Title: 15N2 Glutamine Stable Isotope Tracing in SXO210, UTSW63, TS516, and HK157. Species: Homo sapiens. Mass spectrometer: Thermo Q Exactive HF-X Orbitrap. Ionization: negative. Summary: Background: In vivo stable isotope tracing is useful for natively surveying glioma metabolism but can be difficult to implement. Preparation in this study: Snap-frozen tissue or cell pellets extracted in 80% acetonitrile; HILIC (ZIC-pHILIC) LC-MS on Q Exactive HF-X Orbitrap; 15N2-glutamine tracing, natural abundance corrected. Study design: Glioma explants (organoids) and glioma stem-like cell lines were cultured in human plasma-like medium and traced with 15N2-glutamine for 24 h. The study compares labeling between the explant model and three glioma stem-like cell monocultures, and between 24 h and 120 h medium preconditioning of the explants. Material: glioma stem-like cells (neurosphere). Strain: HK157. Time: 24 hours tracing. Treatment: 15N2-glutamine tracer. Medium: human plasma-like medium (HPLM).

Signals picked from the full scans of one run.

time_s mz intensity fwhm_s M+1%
240 316.879 3.9e4 19 -
240 160.969 3.9e4 38 -
240 174.509 3.5e4 11 -
240 143.021 3.5e4 26 -
241 217.108 4.0e4 18 -
241 116.962 3.7e4 52 -
242 152.939 9.6e4 35 -
242 296.006 4.9e4 40 -
242 96.985 4.4e4 32 -
242 300.027 3.3e4 8 -
243 121.031 3.7e5 28 -
243 385.114 1.2e5 39 -
243 125.002 6.9e4 16 -
243 157.989 6.7e4 56 -
243 218.030 3.5e4 47 -
243 269.249 3.5e4 9 -
244 185.014 5.9e4 21 -
244 220.936 4.6e4 26 -
244 225.007 3.6e4 27 -
246 138.987 2.4e5 52 -
246 384.834 1.4e5 31 -
246 270.935 1.0e5 124 -
246 384.985 9.1e4 20 -
246 196.900 7.2e4 81 -
246 164.984 4.7e4 21 -
246 101.080 4.7e4 38 -
246 131.071 4.0e4 57 -
247 172.929 1.3e5 54 -
247 173.963 7.8e4 43 -
247 163.015 5.3e4 84 -
247 254.875 4.9e4 38 -
247 101.042 4.6e4 103 -
247 139.978 4.3e4 49 -
248 168.977 5.4e4 48 -
248 83.036 3.9e4 5 -
248 384.951 3.4e4 15 -
250 194.937 6.7e4 41 -
250 150.947 5.0e4 33 -
251 139.975 4.8e4 33 -
251 136.943 4.1e4 25 -
251 95.986 3.7e4 84 -
251 112.040 3.4e4 27 -
253 166.054 7.0e5 32 -
254 96.977 1.1e5 8 -
254 73.041 6.6e4 49 -
254 238.901 4.4e4 57 -
254 96.244 3.7e4 211 -
255 190.054 1.9e5 9 -
255 138.941 4.5e4 26 -
255 262.872 4.5e4 49 -
255 257.925 3.3e4 56 -
256 72.993 6.4e5 72 -
256 384.960 1.3e5 53 -
256 169.001 4.7e4 46 -
256 159.066 4.2e4 14 -
257 720.897 4.6e4 14 82
259 125.001 2.3e5 5 -
259 73.018 6.0e4 70 -
259 166.016 5.8e4 7 -
259 185.014 5.6e4 22 -
260 126.017 5.8e5 270 -
260 76.970 5.3e5 6 -
260 384.957 1.1e5 67 -
260 229.113 7.9e4 38 -
260 146.046 7.7e4 9 -
260 140.986 5.9e4 11 -
260 94.982 4.8e4 11 -
260 158.126 3.3e4 40 -
261 160.949 5.7e4 52 -
261 386.977 5.1e4 79 -
261 88.048 4.1e4 81 -
261 223.919 3.9e4 92 -
261 141.923 3.3e4 35 -
262 133.991 2.3e5 8 -
262 176.038 6.7e4 12 -
262 228.984 6.2e4 34 -
262 141.048 5.1e4 43 -
262 326.110 3.8e4 12 -
262 119.037 3.8e4 8 -
263 877.491 3.4e4 22 145
264 134.047 2.9e5 14 -
264 135.044 5.8e4 11 -
266 822.437 6.8e4 9 91
266 173.515 3.9e4 12 -
266 80.012 3.4e4 53 -
267 384.829 1.3e5 47 -
267 140.985 6.5e4 45 -
267 278.845 5.3e4 45 -
267 198.897 3.9e4 23 -
267 308.890 3.9e4 83 -
268 152.017 5.6e4 12 -
269 169.029 2.4e5 22 -
269 385.109 1.3e5 29 -
269 117.055 6.2e4 12 -
269 141.047 5.3e4 62 -
269 168.978 4.6e4 16 -
269 230.913 4.1e4 81 -
269 122.967 3.9e4 62 -
269 224.013 3.5e4 57 -
269 123.020 3.4e4 49 -
271 156.955 8.4e4 23 -
271 151.007 4.1e4 7 -
273 229.111 9.9e4 36 -
273 229.042 7.1e4 46 -
273 180.926 4.6e4 69 -
273 115.015 3.6e4 26 -
274 186.113 6.9e5 8 10
274 208.095 6.4e4 11 -
274 212.874 4.6e4 57 -
275 135.031 7.2e4 40 -
275 384.952 3.6e4 26 -
275 166.016 3.5e4 47 -
276 98.025 2.2e5 226 -
277 85.029 3.8e5 9 -
277 168.994 1.0e5 37 -
278 136.991 9.5e4 14 -
278 188.939 6.3e4 83 -
280 384.986 1.1e5 43 -
282 148.061 2.0e5 20 -
282 244.905 1.1e5 79 -
282 302.104 7.4e4 11 -
282 73.041 5.4e4 19 -
282 251.029 5.1e4 39 -
283 137.035 1.5e5 8 -
283 208.065 1.3e5 14 -
283 305.079 9.6e4 9 -
283 278.060 8.9e4 8 -
283 94.998 6.2e4 19 -
283 229.054 5.9e4 16 -
283 321.052 4.2e4 8 -
283 184.984 3.4e4 34 -
284 260.093 5.8e4 9 -
284 99.045 3.9e4 20 -
284 196.026 3.8e4 32 -
284 103.040 3.6e4 13 -
284 294.034 3.3e4 8 -
285 140.986 7.4e4 21 -
285 318.078 3.8e4 11 -
287 224.856 7.3e4 27 -
287 79.957 4.1e4 21 -
288 229.113 1.1e5 20 -
288 136.044 5.5e4 47 -
289 251.078 3.2e5 8 -
289 244.059 1.9e5 9 -
289 526.165 1.0e5 7 -
289 168.013 6.7e4 6 -
289 110.024 5.3e4 14 -
289 250.995 4.8e4 7 -
289 280.036 4.0e4 8 -
289 231.054 3.5e4 25 -
290 243.062 3.2e5 9 12
290 114.980 4.2e4 77 -
290 144.066 3.8e4 12 -
290 144.975 3.4e4 101 -
291 204.913 3.0e5 88 -
291 279.039 6.0e4 12 -
291 326.851 5.6e4 43 -
291 139.051 5.4e4 8 -
291 194.020 3.8e4 79 -
292 112.040 1.0e5 9 -
292 326.909 9.6e4 55 -
292 198.965 7.3e4 75 -
294 214.939 1.2e5 73 -
294 229.055 4.7e4 9 -
294 169.002 4.2e4 32 -
295 220.887 2.4e5 98 -
295 168.949 2.3e5 25 -
295 162.960 8.7e4 73 -
295 228.931 5.3e4 69 -
295 408.854 4.4e4 76 -
295 342.825 3.9e4 36 -
295 304.888 3.7e4 15 -
296 82.954 1.8e5 8 -
296 110.976 1.4e5 8 -
296 84.951 6.2e4 7 -
296 157.013 4.4e4 6 -
296 136.028 4.3e4 7 -
297 135.031 3.8e5 8 -
297 100.022 8.7e4 8 -
297 144.012 6.3e4 7 -
297 179.014 3.6e4 52 -
297 187.097 3.5e4 38 -
298 169.029 1.9e5 28 -
298 385.110 1.1e5 20 -
298 220.990 4.7e4 42 -
298 101.079 4.5e4 86 -
298 276.853 4.4e4 79 -
300 384.985 7.8e4 22 -
300 292.917 5.6e4 95 -
300 294.877 4.2e4 68 -
300 169.000 3.4e4 14 -
301 260.879 1.1e5 75 -
301 360.849 3.7e4 40 -
302 228.984 1.1e5 36 -
302 310.877 5.1e4 22 -
302 155.010 3.6e4 14 -
304 204.970 2.5e5 76 -
304 214.939 7.4e4 20 -
304 222.936 5.6e4 23 -
304 236.861 5.5e4 98 -
